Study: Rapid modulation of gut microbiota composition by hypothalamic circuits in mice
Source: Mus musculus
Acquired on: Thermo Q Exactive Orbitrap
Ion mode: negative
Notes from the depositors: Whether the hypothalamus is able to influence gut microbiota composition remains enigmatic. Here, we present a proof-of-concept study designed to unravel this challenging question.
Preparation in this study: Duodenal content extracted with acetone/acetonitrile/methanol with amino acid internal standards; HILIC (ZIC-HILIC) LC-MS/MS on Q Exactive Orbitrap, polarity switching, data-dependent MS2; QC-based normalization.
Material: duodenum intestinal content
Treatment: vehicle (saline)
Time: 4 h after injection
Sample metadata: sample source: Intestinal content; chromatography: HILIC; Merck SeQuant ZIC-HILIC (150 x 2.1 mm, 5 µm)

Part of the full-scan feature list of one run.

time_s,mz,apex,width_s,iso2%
1176,159.0674,3.5e4,58,-
1179,248.8871,4.0e4,61,-
1179,141.0318,3.3e4,71,-
1183,216.8774,9.2e5,87,-
1183,91.0272,4.2e5,35,-
1183,143.8661,1.3e5,97,-
1183,238.9320,6.4e4,87,-
1183,191.8628,4.3e4,93,-
1186,159.8797,6.3e5,106,-
1186,212.8853,1.8e5,90,-
1186,178.9213,4.5e4,74,-
1186,118.0241,3.3e4,22,-
1189,186.8984,1.9e5,87,-
1189,243.8992,1.7e5,80,-
1189,92.9287,8.7e4,67,-
1189,213.9113,6.2e4,206,-
1189,239.9037,4.1e4,35,-
1189,192.0344,3.9e4,29,-
1189,141.0206,3.1e4,48,-
1192,90.9814,4.6e5,19,-
1192,74.0249,4.1e4,122,-
1192,187.8735,3.9e4,32,-
1192,170.8850,3.5e4,71,-
1195,68.9958,3.2e5,22,-
1195,146.9246,4.9e4,132,-
1195,62.9851,3.8e4,32,-
1195,232.9323,2.7e4,32,-
1202,174.0029,3.2e5,216,-
1202,211.9142,9.8e4,87,-
1202,168.8880,8.6e4,100,-
1202,157.8845,6.0e4,100,-
1202,142.9973,5.2e4,32,-
1202,316.9211,5.1e4,77,-
1202,177.9065,3.9e4,26,-
1205,157.0129,3.2e5,607,-
1205,141.8691,2.1e5,90,-
1205,245.8947,7.9e4,39,-
1205,302.9421,4.0e4,29,-
1205,130.9935,4.0e4,29,-
1205,304.2358,3.9e4,64,-
1205,135.9220,3.6e4,39,-
1205,192.8565,2.7e4,19,-
1208,185.0130,3.7e4,39,-
1208,181.9481,3.5e4,42,-
1208,142.9830,3.3e4,39,-
1212,94.9726,7.6e4,460,-
1212,212.8650,3.0e4,58,-
1215,213.8838,1.4e5,23,-
1218,189.9324,1.8e5,26,-
1218,186.8648,1.2e5,19,-
1218,124.9852,6.6e4,145,-
1218,240.9023,5.8e4,19,-
1218,206.9222,4.4e4,39,-
1218,131.0475,3.1e4,22,-
1225,228.9991,1.7e5,29,-
1225,327.9211,6.6e4,67,-
1228,191.9471,4.4e5,51,-
1228,146.9624,1.5e5,35,-
1228,372.9017,6.8e4,26,-
1228,178.9499,5.7e4,55,-
1228,337.8768,2.9e4,32,-
1231,91.0277,4.3e5,48,-
1231,68.9958,3.2e5,13,-
1231,90.9890,8.5e4,35,-
1231,321.9041,6.4e4,35,-
1231,236.9538,4.1e4,186,-
1231,236.0053,3.6e4,45,-
1231,162.0572,2.5e4,29,-
1234,225.9270,2.4e5,67,-
1234,164.9283,1.9e5,51,-
1234,304.9139,1.5e5,29,-
1234,259.9333,1.4e5,51,-
1234,232.9151,6.9e4,51,-
1234,198.9082,4.5e4,80,-
1234,300.9019,4.0e4,77,-
1234,249.9049,4.0e4,38,-
1237,242.9436,3.4e5,55,-
1237,208.9364,1.9e5,71,-
1237,218.9828,1.4e5,61,-
1237,310.9310,1.3e5,58,-
1237,181.9185,9.2e4,48,-
1237,320.8865,8.8e4,48,-
1237,166.9253,7.1e4,48,-
1237,276.9236,6.9e4,70,-
1237,197.0230,4.4e4,42,-
1237,188.9726,4.1e4,19,-
1237,151.0413,3.8e4,32,-
1240,91.0278,3.9e5,32,-
1240,90.9833,1.8e5,13,-
1240,96.0099,5.7e4,19,-
1240,128.8793,4.3e4,51,-
1240,99.0095,4.1e4,35,-
1240,348.9404,4.0e4,22,-
1240,343.8942,3.8e4,29,-
1240,183.9153,3.1e4,29,-
1240,208.9540,2.6e4,19,-
1244,286.9696,8.7e4,55,-
1244,235.9726,6.4e4,45,-
1244,173.0577,3.2e4,67,-
1247,156.0677,3.8e4,61,-
1247,155.0473,3.4e4,38,-
1250,137.0467,4.3e4,80,-
1253,91.0280,3.8e5,22,-
1253,130.0885,2.1e5,16,-
1253,179.0571,2.0e5,32,-
1253,148.0449,1.4e5,77,-
1253,219.0149,1.3e5,22,-
1253,123.0627,1.0e5,87,-
1253,96.9704,7.1e4,35,-
1253,107.9951,5.8e4,160,-
1253,82.9466,5.7e4,38,-
1253,237.9505,4.4e4,109,-
1256,68.9958,3.6e5,48,-
1256,132.0314,5.5e4,45,-
1256,181.9480,4.0e4,32,-
1260,173.0941,5.5e4,115,-
1260,104.9551,5.0e4,32,-
1260,153.0317,4.1e4,83,-
1260,158.0470,3.6e4,51,-
1263,210.9322,6.6e4,93,-
1263,146.9731,6.4e4,103,-
1263,313.2384,6.1e4,176,-
1263,131.0475,5.1e4,51,-
1263,325.2388,4.4e4,45,-
1263,299.9192,3.3e4,32,-
1263,135.9721,2.6e4,29,-
1266,61.9885,9.9e4,32,-
1266,135.9221,4.2e4,83,-
1266,185.0130,3.3e4,19,-
1269,129.0322,3.8e4,71,-
1269,62.9853,3.8e4,96,-
1269,197.0230,3.4e4,26,-
1269,235.9264,3.0e4,35,-
1273,90.9816,4.0e5,39,-
1273,183.8492,8.2e4,90,-
1273,178.9213,5.2e4,48,-
1273,241.9895,2.9e4,38,-
1276,122.0260,1.5e5,685,-
1276,155.0473,3.4e4,61,-
1276,212.8650,3.0e4,32,-
1276,192.0344,2.9e4,35,-
1279,118.9053,6.2e4,608,-
1279,154.0635,2.8e4,48,-
1282,228.9991,1.8e5,77,-
1282,182.9976,1.2e5,74,-
1282,84.9437,4.6e4,74,-
1282,453.3047,4.3e4,61,-
1282,187.8735,3.8e4,61,-
1282,191.9293,2.9e4,22,-
1282,162.0572,2.8e4,48,-
1285,312.0949,4.0e5,935,-
1285,143.8662,1.4e5,48,-
1285,257.8192,1.3e5,51,-
1285,255.8222,1.3e5,48,-
1285,103.0410,1.3e5,456,-
1285,197.8085,8.5e4,16,-
1285,114.0209,3.8e4,26,-
1285,141.0206,3.6e4,48,-
1285,157.0377,3.4e4,16,-
1285,170.8850,2.9e4,32,-
1285,451.2704,2.7e4,35,-
1285,159.9874,2.7e4,29,-
1289,186.8983,2.1e5,45,-
1289,243.8992,1.9e5,45,-
1289,182.9979,1.0e5,54,-
1289,185.8461,7.3e4,141,-
1289,82.9466,5.1e4,22,-
1289,116.9085,4.3e4,86,-
1289,302.9418,4.2e4,42,-
1289,143.0724,3.3e4,93,-
1289,172.9422,2.7e4,61,-
1292,213.8838,5.3e4,51,-
1292,259.8159,5.0e4,51,-
1292,182.8976,4.5e4,106,-
1292,191.8628,4.0e4,48,-
1292,315.8332,3.8e4,32,-
1295,91.0277,4.4e5,38,-
1301,313.9310,4.8e4,13,-
1301,243.0624,4.3e4,48,-
1301,185.0134,3.1e4,29,-
1305,235.9539,4.1e5,32,-
1305,91.0185,8.0e4,16,-
1308,173.0577,4.5e4,13,-
1308,157.8732,3.5e4,38,-
1311,92.0107,1.2e5,138,-
1311,238.9320,6.3e4,74,-
1311,98.0256,6.1e4,183,-
1311,96.9704,5.7e4,35,-
1314,316.9212,6.9e4,51,-
1314,117.0571,6.9e4,334,-
1314,132.0680,5.1e4,83,-
1314,246.9878,4.5e4,151,-
1314,178.0520,4.2e4,29,-
1314,159.0674,3.3e4,87,-
1317,137.0468,6.0e4,61,-
1317,142.9829,5.2e4,96,-
1317,178.9213,4.6e4,16,-
1321,91.0274,4.3e5,35,-
1321,199.8508,3.4e4,32,-
1321,186.8648,3.1e4,26,-
1324,135.0326,8.8e5,643,-
1324,90.9809,3.9e5,29,-
1324,165.0426,1.2e5,54,-
1324,185.0575,3.8e4,48,-
1324,73.9707,3.7e4,38,-
1324,162.8952,3.0e4,45,-
1327,68.9958,3.8e5,58,-
1327,125.0257,1.4e5,13,-
1327,195.8115,1.1e5,45,-
1327,197.8086,1.1e5,16,-
1327,158.0833,1.0e5,106,-
1327,248.9604,1.0e5,170,-
1327,92.0351,9.1e4,781,-
1327,289.0676,7.8e4,205,-
1327,187.8730,7.7e4,22,-
1327,187.8529,5.4e4,22,-
1327,189.8708,5.3e4,26,-
1327,240.9025,5.3e4,51,-
1327,126.0210,5.1e4,199,-
1327,174.8295,3.3e4,29,-
1330,170.8343,1.6e5,38,-
1330,188.9501,1.2e5,99,-
1330,195.8559,8.1e4,32,-
1330,188.9339,5.6e4,67,-
1330,116.9085,3.6e4,42,-
1333,197.8528,7.5e4,32,-
1333,181.0377,6.1e4,83,-
1333,136.9110,5.3e4,87,-
1333,450.2854,3.8e4,42,-
1337,91.0281,3.8e5,22,-
1337,168.8372,1.1e5,45,-
1337,91.0191,8.7e4,26,-
1337,151.0623,3.6e4,19,-
1337,191.9294,2.9e4,42,-
1340,90.9815,4.1e5,16,-
1340,172.8312,6.8e4,51,-
1340,216.8845,3.7e4,35,-
1340,167.0472,2.7e4,19,-
1343,256.9367,3.8e4,48,-
1346,159.9874,4.8e4,99,-
1346,265.8770,4.3e4,160,-
1346,214.8751,4.3e4,42,-
1346,325.2386,3.3e4,35,-
1346,451.2707,3.0e4,22,-
1349,453.3047,5.5e4,93,-
1349,213.9172,3.5e4,67,-
1353,146.9398,2.5e5,428,-
1353,210.8678,8.9e4,109,-
1353,239.9041,6.8e4,48,-
1353,88.0045,5.7e4,202,-
1353,129.0320,5.3e4,38,-
1353,171.9875,5.0e4,58,-
1353,102.9497,4.8e4,38,-
1353,292.9866,4.0e4,35,-
1353,135.0520,3.3e4,19,-
1353,196.9212,2.9e4,29,-
1356,128.8793,6.1e4,93,-
1356,302.9419,3.4e4,35,-
1359,68.9953,2.6e5,16,-
1359,213.9114,5.7e4,129,-
1359,141.0206,4.9e4,42,-
1359,139.0049,4.1e4,61,-
1359,187.9351,3.4e4,35,-
1362,90.9826,2.5e5,13,-
1362,187.8529,6.1e4,26,-
1362,191.8627,5.3e4,109,-
1362,163.9299,4.8e4,61,-
1362,216.8851,4.2e4,35,-
1362,188.8587,3.8e4,26,-
1362,190.8556,2.4e4,26,-
1365,178.9213,6.4e4,71,-
1365,88.9886,5.4e4,103,-
1365,152.9972,2.8e4,19,-
1369,258.9156,1.6e5,163,-
1369,327.0946,5.4e4,38,-
1369,143.0362,5.2e4,42,-
1369,243.0623,4.3e4,54,-
1369,118.0241,3.9e4,22,-
1372,114.9911,4.7e4,61,-
1372,195.9065,3.7e4,22,-
1375,141.8690,2.7e5,119,-
1375,224.9998,7.3e4,241,-
1375,394.8907,3.3e4,29,-
1378,190.9293,7.4e5,665,-
1378,68.9958,3.6e5,26,-
1378,295.2279,4.6e4,157,-
1378,154.9973,3.9e4,77,-
1378,178.0519,3.3e4,26,-
1382,326.9036,8.0e4,99,-
1382,132.0679,6.6e4,55,-
1382,145.9509,5.9e4,128,-
1382,159.0674,4.3e4,22,-
1382,214.8916,3.5e4,48,-
1385,75.0090,5.3e5,293,-
1385,115.0050,5.6e4,61,-
1385,140.0366,5.3e4,145,-
1391,83.0256,1.8e5,228,-
1391,195.8116,6.0e4,32,-
1391,96.9704,5.7e4,77,-
1391,177.9065,4.1e4,51,-
1398,92.9754,1.9e5,717,-
1398,182.9988,1.1e5,32,-
1398,158.9797,8.7e4,167,-
1398,82.9466,6.1e4,125,-
1398,289.9021,5.7e4,58,-
1398,186.8649,5.7e4,58,-
1398,206.9223,4.1e4,112,-
1398,292.9867,3.7e4,19,-
1401,68.9958,3.2e5,16,-
1401,129.0570,2.8e5,939,-
1401,146.9841,1.1e5,35,-
1401,96.0100,5.6e4,19,-
1401,165.8376,5.2e4,61,-
1401,227.0778,4.7e4,138,-
1401,316.9482,4.0e4,52,-
1401,179.9037,3.5e4,48,-
1401,189.8706,3.5e4,29,-
1401,317.8304,3.1e4,35,-
1401,241.9895,3.0e4,29,-
1404,91.0281,4.4e5,26,-
1404,115.0162,5.4e4,244,-
1404,187.9351,4.0e4,32,-
1404,62.9853,3.3e4,77,-
1404,333.9385,3.3e4,32,-
1404,141.0206,3.2e4,26,-
1410,201.0385,4.2e4,26,-
1410,173.9665,2.6e4,19,-
1414,90.9862,7.9e4,132,-
1414,84.9437,5.0e4,103,-
1417,148.0449,7.8e4,39,-
1417,403.3068,6.6e4,48,-
1417,148.9198,6.2e4,58,-
1417,168.8372,3.6e4,42,-
1417,126.9062,3.6e4,26,-
1420,68.9958,3.3e5,26,-
1420,211.9143,1.1e5,235,-
1420,92.0107,1.0e5,77,-
1420,182.9009,4.6e4,39,-
1420,315.8334,4.3e4,45,-
1423,192.9295,4.8e5,52,-
1423,194.9250,2.2e5,61,-
1423,247.8924,1.1e5,64,-
1423,151.0624,6.2e4,81,-
1423,148.9400,4.9e4,52,-
1423,325.2386,4.5e4,84,-
1423,197.9072,3.0e4,26,-
1423,188.8586,2.9e4,26,-
1426,245.8948,7.3e5,77,-
1426,90.9820,2.5e5,29,-
1426,226.9096,2.1e5,58,-
1426,216.8815,1.6e5,19,-
1426,209.9197,1.4e5,58,-
1426,228.9049,8.2e4,61,-
1426,136.8958,8.0e4,45,-
1426,190.9503,6.7e4,52,-
1426,328.9039,6.3e4,74,-
1426,188.9339,4.2e4,77,-
1426,236.9545,3.9e4,19,-
1426,213.9172,2.5e4,39,-
1430,91.0273,4.5e5,32,-
1430,182.9978,9.6e4,106,-
1430,66.0098,8.5e4,295,-
1430,220.8735,6.7e4,58,-
1430,115.0161,5.8e4,39,-
1430,277.9062,5.5e4,29,-
1430,262.9114,5.3e4,74,-
1430,128.8793,4.4e4,42,-
1430,165.0566,3.2e4,61,-
1433,146.9246,2.1e5,42,-
1433,260.9160,1.4e5,45,-
1433,91.0184,7.3e4,52,-
1433,159.0674,4.5e4,29,-
1433,258.9366,4.1e4,42,-
1436,132.8691,6.0e5,444,-
1436,105.0205,6.0e5,557,-
1436,141.8689,2.0e5,16,-
1436,90.9954,1.2e5,42,-
1436,243.0622,6.2e4,48,-
1436,91.0209,5.9e4,26,-
1436,102.9346,4.9e4,26,-
1436,187.0985,4.5e4,138,-
1436,193.8548,4.2e4,32,-
1439,158.0582,1.4e5,106,-
1439,91.0137,1.4e5,29,-
1439,245.9037,3.7e4,26,-
1443,90.9819,2.8e5,13,-
1443,82.9465,6.2e4,32,-
1443,246.8950,3.6e4,36,-
1443,157.8730,2.6e4,36,-
1446,163.9147,6.0e4,42,-
1446,196.9220,3.1e4,58,-
1449,91.0274,4.4e5,19,-
1449,780.4936,4.2e4,42,-
1452,401.2912,5.6e4,132,-
1452,130.9934,5.0e4,48,-
1452,155.0473,3.2e4,32,-
1452,327.0949,3.0e4,26,-
1452,184.8959,2.7e4,19,-
1456,90.9811,4.6e5,23,-
1456,313.0984,6.9e4,183,-
